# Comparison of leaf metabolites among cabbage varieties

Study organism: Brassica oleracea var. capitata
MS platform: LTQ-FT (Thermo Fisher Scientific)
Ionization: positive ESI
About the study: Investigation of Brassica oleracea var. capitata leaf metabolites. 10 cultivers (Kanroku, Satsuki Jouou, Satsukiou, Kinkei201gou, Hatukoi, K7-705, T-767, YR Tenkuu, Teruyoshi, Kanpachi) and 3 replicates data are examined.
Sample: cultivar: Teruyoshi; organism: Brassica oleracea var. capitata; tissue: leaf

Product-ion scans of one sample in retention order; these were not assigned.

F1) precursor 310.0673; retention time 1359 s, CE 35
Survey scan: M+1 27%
130.0981 [100] 164.1080 [4] 180.9791 [43] 244.0683 [3] 246.1776 [5] 268.0081 [4] 281.9633 [9]

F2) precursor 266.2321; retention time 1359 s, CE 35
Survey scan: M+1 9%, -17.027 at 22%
166.0808 [17] 167.1601 [8] 174.0477 [9] 175.1817 [3] 195.0698 [5] 197.0357 [2] 202.0307 [58] 203.1459 [2] 219.9864 [2] 223.2080 [3] 225.0332 [7] 238.0654 [100] 239.0711 [5] 249.1778 [46] 250.1223 [12] 251.0112 [43]

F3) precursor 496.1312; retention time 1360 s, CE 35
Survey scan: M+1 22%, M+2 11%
221.1074 [12] 237.9365 [8] 367.0524 [100]

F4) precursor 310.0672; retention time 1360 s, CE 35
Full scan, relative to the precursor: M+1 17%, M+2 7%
130.0914 [100] 163.9632 [3] 181.0965 [44] 192.8769 [2] 244.0305 [2] 246.1029 [4] 268.0725 [4] 282.0709 [10]

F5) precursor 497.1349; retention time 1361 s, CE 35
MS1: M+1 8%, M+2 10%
221.0770 [15] 222.1116 [7] 237.9754 [10] 239.0061 [5] 367.0511 [73] 368.0403 [100]

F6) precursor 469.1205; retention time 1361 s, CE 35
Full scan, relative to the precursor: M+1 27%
211.0476 [6] 265.0087 [4] 340.0169 [100] 394.0006 [2]

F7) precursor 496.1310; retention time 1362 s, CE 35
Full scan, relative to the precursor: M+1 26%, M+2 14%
221.0823 [11] 237.9100 [7] 367.0656 [100]

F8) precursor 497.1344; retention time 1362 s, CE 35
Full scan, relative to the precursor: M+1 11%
220.9858 [14] 222.0265 [6] 237.9875 [8] 239.0853 [6] 367.0730 [68] 368.0589 [100]

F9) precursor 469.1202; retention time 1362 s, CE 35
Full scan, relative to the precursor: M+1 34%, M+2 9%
211.1150 [5] 265.0323 [3] 340.0923 [100] 394.0171 [2]

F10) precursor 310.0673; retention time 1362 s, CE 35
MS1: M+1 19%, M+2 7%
130.0624 [100] 164.0354 [3] 180.9877 [44] 192.9034 [2] 203.9777 [3] 244.0259 [4] 246.0283 [7] 267.9025 [6] 281.9889 [12]

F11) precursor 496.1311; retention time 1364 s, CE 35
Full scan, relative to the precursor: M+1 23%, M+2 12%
221.0404 [12] 237.9562 [8] 367.0502 [100]

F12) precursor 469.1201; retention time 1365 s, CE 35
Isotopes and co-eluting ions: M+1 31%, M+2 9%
210.9762 [4] 265.1452 [4] 339.9932 [100] 394.0472 [3]

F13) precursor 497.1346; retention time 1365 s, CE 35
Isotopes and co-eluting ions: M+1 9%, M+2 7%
221.0628 [15] 222.1037 [8] 237.9171 [9] 239.0593 [5] 367.0416 [73] 368.0339 [100]

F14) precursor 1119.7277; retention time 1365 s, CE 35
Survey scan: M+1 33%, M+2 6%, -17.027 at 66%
469.1620 [33] 493.1789 [35] 524.8979 [74] 605.5085 [100] 777.3082 [98] 883.9482 [24] 892.2413 [55] 895.1117 [90] 1008.7155 [39]

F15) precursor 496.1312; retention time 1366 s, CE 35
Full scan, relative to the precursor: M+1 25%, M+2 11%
221.1065 [12] 237.9680 [8] 366.9877 [100]

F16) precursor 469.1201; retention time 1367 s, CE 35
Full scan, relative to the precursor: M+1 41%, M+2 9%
211.0188 [6] 265.0807 [4] 340.0302 [100] 394.0113 [2]

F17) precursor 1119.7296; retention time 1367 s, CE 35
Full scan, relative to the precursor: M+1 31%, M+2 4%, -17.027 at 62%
876.6705 [60] 890.0808 [29] 989.1272 [100] 1009.1279 [25] 1055.1827 [81] 1076.1876 [68] 1101.3396 [39] 1103.5308 [30]

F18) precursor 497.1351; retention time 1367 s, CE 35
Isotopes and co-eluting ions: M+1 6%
220.9840 [14] 221.9830 [6] 238.0135 [9] 239.1267 [5] 367.0618 [71] 368.0535 [100]

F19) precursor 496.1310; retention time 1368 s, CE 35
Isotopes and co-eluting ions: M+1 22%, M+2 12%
221.0953 [12] 238.0139 [9] 367.0141 [100]

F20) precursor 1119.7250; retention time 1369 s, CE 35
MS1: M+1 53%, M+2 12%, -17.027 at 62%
895.3934 [14] 921.9152 [21] 939.2091 [100] 943.3359 [29] 982.4895 [89] 1101.1967 [20]

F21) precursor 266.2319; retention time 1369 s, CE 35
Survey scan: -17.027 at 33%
165.1513 [4] 166.0917 [13] 167.1063 [10] 174.0528 [8] 194.9714 [3] 202.0860 [55] 223.1183 [9] 235.9500 [2] 238.0536 [100] 239.0879 [8] 248.2203 [23] 249.0730 [72] 250.1481 [9] 250.9487 [45]

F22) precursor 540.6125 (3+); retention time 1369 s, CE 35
275.2585 [16] 289.1222 [5] 302.1554 [8] 390.2460 [6] 410.0367 [18] 411.0240 [17] 424.9080 [6] 438.4521 [5] 441.2906 [12] 443.0423 [17] 450.6823 [44] 459.7506 [28] 464.0753 [11] 505.4609 [17] 522.5417 [7] 555.6129 [24] 614.5048 [43] 672.4526 [8] 736.3077 [100] 737.0511 [12] 739.2470 [11] 1038.3569 [12]

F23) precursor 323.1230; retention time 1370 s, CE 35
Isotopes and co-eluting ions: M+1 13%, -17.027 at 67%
306.0187 [100]

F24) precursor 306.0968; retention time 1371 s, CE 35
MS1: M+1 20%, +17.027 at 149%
130.0624 [100]

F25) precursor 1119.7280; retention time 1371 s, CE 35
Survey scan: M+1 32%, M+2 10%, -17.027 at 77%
793.4158 [100] 1055.2542 [55] 1088.4750 [99] 1100.8425 [22]

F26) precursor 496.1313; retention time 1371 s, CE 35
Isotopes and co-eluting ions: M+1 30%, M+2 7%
221.1135 [12] 237.9591 [8] 367.0616 [100]

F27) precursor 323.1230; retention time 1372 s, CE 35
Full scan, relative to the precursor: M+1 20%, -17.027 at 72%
305.9966 [100]

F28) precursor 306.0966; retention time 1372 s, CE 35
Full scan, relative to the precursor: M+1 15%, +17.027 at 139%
130.1221 [100]

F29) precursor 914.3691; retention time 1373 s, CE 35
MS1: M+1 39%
298.2834 [10] 363.3456 [37] 383.0465 [16] 409.4852 [73] 441.0779 [25] 480.4832 [14] 525.5610 [29] 557.1040 [12] 560.2967 [10] 607.4451 [44] 609.1419 [29] 611.5732 [26] 653.5018 [19] 734.3012 [65] 767.1605 [78] 785.4572 [43] 794.0224 [44] 808.5285 [36] 815.5155 [83] 860.4578 [13] 883.0665 [90] 896.2969 [100]

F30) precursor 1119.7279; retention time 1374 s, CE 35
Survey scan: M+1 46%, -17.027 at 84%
478.0878 [12] 574.4525 [100] 655.4026 [55] 811.1226 [20] 889.4647 [19] 1054.9652 [27] 1070.4745 [44] 1076.0588 [22] 1083.0969 [38]

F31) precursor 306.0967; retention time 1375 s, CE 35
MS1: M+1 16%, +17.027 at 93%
130.0976 [100]

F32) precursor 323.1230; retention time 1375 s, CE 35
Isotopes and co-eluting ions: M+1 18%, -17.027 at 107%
306.0600 [100]

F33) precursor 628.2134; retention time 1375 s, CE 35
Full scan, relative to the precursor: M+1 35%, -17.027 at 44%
179.0946 [5] 238.2435 [5] 271.1348 [5] 309.3542 [4] 351.3627 [5] 382.3011 [17] 384.0445 [6] 397.2797 [8] 413.1461 [6] 414.1451 [21] 415.3162 [39] 416.2212 [8] 430.9699 [7] 437.3400 [8] 442.0479 [9] 448.2042 [6] 510.2408 [5] 582.1218 [7] 595.1444 [18] 607.5509 [5] 609.2775 [100] 610.2811 [42]

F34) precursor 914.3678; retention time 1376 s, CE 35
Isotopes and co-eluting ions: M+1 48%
285.1183 [14] 340.2326 [37] 450.4669 [23] 557.4460 [12] 586.4734 [72] 587.3151 [13] 651.5374 [34] 654.2731 [33] 679.1658 [12] 734.3401 [38] 737.0062 [54] 738.3055 [43] 739.2674 [24] 752.4677 [46] 775.7106 [44] 785.0757 [40] 799.7220 [62] 814.4354 [18] 828.3594 [26] 882.6632 [15] 896.1865 [14] 897.3527 [100]

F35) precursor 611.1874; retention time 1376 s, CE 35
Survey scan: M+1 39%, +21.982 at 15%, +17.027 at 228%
195.0324 [13] 196.0933 [5] 236.1284 [9] 237.2294 [6] 337.1763 [4] 365.2173 [7] 366.2394 [12] 368.1608 [6] 369.1833 [11] 397.2687 [48] 398.2702 [100] 399.3336 [13] 436.2307 [7] 437.2002 [11] 448.2587 [40] 449.2805 [96] 450.3521 [14] 577.6409 [3] 578.3124 [32] 579.3018 [8] 592.3656 [5] 593.2885 [5]

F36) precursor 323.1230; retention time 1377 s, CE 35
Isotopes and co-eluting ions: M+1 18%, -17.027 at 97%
306.0553 [100]

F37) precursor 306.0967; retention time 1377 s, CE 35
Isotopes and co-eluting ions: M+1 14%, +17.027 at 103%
130.0830 [100]

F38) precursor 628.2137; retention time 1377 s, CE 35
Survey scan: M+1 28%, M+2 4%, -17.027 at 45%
195.0820 [6] 380.2591 [5] 396.1260 [5] 397.2427 [21] 413.1538 [17] 414.2452 [38] 415.2618 [35] 416.3373 [5] 436.2435 [5] 442.1588 [5] 448.0786 [20] 451.4791 [8] 462.3894 [7] 529.7697 [5] 538.0117 [10] 547.3084 [12] 582.6486 [5] 583.2999 [6] 595.3561 [9] 596.5109 [6] 609.3328 [100] 610.4370 [27]

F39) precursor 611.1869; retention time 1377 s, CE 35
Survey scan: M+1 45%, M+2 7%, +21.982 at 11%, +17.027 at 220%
195.0729 [13] 196.1126 [4] 236.2420 [6] 237.2315 [3] 365.1448 [5] 366.2241 [9] 368.1656 [6] 369.2667 [12] 397.2453 [39] 398.2334 [90] 399.1987 [15] 434.3446 [2] 436.2928 [6] 437.1877 [10] 438.2955 [3] 448.2294 [38] 449.2199 [100] 450.2407 [15] 578.2416 [29] 579.3156 [7] 592.2895 [4] 593.3407 [4]

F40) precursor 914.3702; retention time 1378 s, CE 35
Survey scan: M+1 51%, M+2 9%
331.3960 [30] 424.4109 [14] 540.4459 [16] 545.4151 [38] 560.4306 [55] 610.3768 [77] 610.9976 [12] 614.2659 [42] 628.4210 [34] 672.8769 [16] 680.0633 [100] 702.8152 [45] 734.3803 [65] 736.3096 [24] 737.7814 [68] 752.0926 [54] 752.7908 [42] 772.3201 [26] 813.5318 [61] 848.4882 [41] 854.1379 [43] 855.5211 [14]

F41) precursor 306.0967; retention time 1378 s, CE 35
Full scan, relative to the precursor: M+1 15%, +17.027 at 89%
130.1028 [100]

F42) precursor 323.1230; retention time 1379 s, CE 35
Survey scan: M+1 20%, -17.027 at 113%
306.0320 [100]

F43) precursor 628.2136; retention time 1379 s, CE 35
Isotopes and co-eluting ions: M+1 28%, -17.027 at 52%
382.0808 [17] 396.1403 [8] 397.4349 [9] 403.8265 [5] 413.2724 [36] 414.2966 [33] 415.2968 [24] 421.4857 [9] 448.0028 [29] 450.3405 [7] 463.2455 [18] 466.0856 [9] 499.0319 [8] 546.6944 [10] 577.4045 [7] 582.1180 [7] 595.2565 [8] 596.4094 [12] 607.5493 [8] 608.2907 [6] 609.2054 [100] 610.4100 [34]

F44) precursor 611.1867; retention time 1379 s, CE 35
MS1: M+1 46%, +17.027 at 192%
195.1099 [12] 196.2032 [5] 224.1473 [3] 236.2184 [5] 337.3487 [3] 365.2629 [6] 366.2879 [12] 367.3884 [5] 368.2706 [5] 369.2105 [11] 397.3281 [41] 398.2759 [100] 399.3732 [18] 436.2171 [6] 437.1979 [13] 438.2832 [3] 448.2736 [42] 449.2675 [96] 450.3429 [15] 578.2443 [31] 579.3646 [7] 593.2640 [4]

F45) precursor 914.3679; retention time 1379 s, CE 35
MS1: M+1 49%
450.4496 [15] 561.2139 [19] 588.1266 [30] 603.6036 [12] 608.1194 [54] 610.4720 [32] 627.4725 [19] 638.7639 [50] 641.3746 [100] 659.4120 [47] 664.0528 [23] 700.3614 [21] 701.1456 [18] 736.0781 [100] 751.8791 [15] 752.6803 [65] 785.2188 [31] 847.9349 [19] 850.0420 [49] 853.5099 [33] 854.3718 [45] 868.0417 [31]

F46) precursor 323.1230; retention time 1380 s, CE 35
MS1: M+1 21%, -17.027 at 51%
306.0178 [100]

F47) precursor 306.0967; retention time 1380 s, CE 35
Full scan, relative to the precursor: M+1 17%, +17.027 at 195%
130.1002 [100]

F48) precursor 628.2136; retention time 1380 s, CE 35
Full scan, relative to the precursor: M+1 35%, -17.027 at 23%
244.2256 [4] 320.3997 [3] 381.3033 [4] 383.2060 [3] 395.8456 [6] 397.3578 [6] 398.3397 [3] 413.3825 [11] 414.3018 [19] 415.2522 [50] 416.2350 [12] 448.0502 [15] 462.1222 [5] 478.8683 [4] 488.8185 [6] 498.7625 [3] 547.3374 [5] 548.7962 [4] 577.2195 [7] 582.1667 [5] 609.2888 [100] 610.3494 [51]

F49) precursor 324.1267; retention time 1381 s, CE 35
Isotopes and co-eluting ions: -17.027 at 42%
212.1329 [4] 268.1761 [100] 307.1341 [7]

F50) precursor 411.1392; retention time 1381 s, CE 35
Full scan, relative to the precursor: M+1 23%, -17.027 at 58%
393.9991 [100]

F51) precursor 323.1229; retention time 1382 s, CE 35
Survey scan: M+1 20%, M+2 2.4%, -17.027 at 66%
306.0164 [100]

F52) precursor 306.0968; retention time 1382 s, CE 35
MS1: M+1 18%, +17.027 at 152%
130.1101 [100]

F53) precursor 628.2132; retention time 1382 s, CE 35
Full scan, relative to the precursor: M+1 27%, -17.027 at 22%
176.2000 [7] 195.1743 [5] 222.0878 [5] 238.1466 [9] 319.1705 [4] 331.3996 [5] 383.1617 [20] 396.2501 [8] 413.1322 [16] 414.3018 [31] 415.3085 [14] 436.2115 [9] 441.9168 [8] 448.0829 [5] 451.2027 [8] 463.3630 [4] 485.7355 [5] 591.3270 [7] 595.2011 [8] 596.2720 [4] 609.3376 [100] 610.3898 [61]

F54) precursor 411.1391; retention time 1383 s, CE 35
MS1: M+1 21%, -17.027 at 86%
394.0479 [100]

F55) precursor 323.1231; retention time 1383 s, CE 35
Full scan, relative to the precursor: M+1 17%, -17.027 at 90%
305.9681 [100]

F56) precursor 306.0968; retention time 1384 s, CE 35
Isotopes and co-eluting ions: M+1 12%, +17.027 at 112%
130.0892 [100]

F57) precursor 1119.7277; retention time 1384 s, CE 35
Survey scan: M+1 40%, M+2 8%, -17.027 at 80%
374.2850 [14] 626.4410 [16] 887.7135 [45] 927.0297 [63] 961.3506 [100] 987.9812 [22] 1000.3572 [17]

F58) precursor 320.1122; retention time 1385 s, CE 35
130.1570 [21] 242.1885 [71] 254.0614 [7] 259.9907 [53] 270.2563 [2] 272.1878 [18] 284.1448 [5] 302.0696 [100]

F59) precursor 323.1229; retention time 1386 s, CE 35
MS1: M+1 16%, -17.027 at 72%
281.9979 [3] 306.0654 [100] 307.1915 [2]

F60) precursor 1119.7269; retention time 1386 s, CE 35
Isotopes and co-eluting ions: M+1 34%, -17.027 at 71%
649.5965 [90] 811.0847 [77] 899.3451 [65] 962.4503 [100] 1022.0031 [77]

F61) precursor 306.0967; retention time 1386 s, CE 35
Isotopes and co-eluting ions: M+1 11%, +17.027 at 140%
130.0984 [100]

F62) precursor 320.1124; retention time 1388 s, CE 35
130.1688 [33] 242.1142 [77] 254.1559 [8] 260.0711 [68] 270.1060 [2] 272.1807 [10] 278.8441 [2] 284.1315 [6] 302.0492 [100]

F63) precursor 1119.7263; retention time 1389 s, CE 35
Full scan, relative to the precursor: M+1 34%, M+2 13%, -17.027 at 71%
558.5733 [33] 641.2473 [7] 722.2667 [35] 887.3906 [26] 899.3168 [50] 1007.0121 [98] 1009.5696 [11] 1056.9758 [11] 1060.8643 [24] 1078.1370 [100] 1087.1241 [64] 1088.1879 [53]
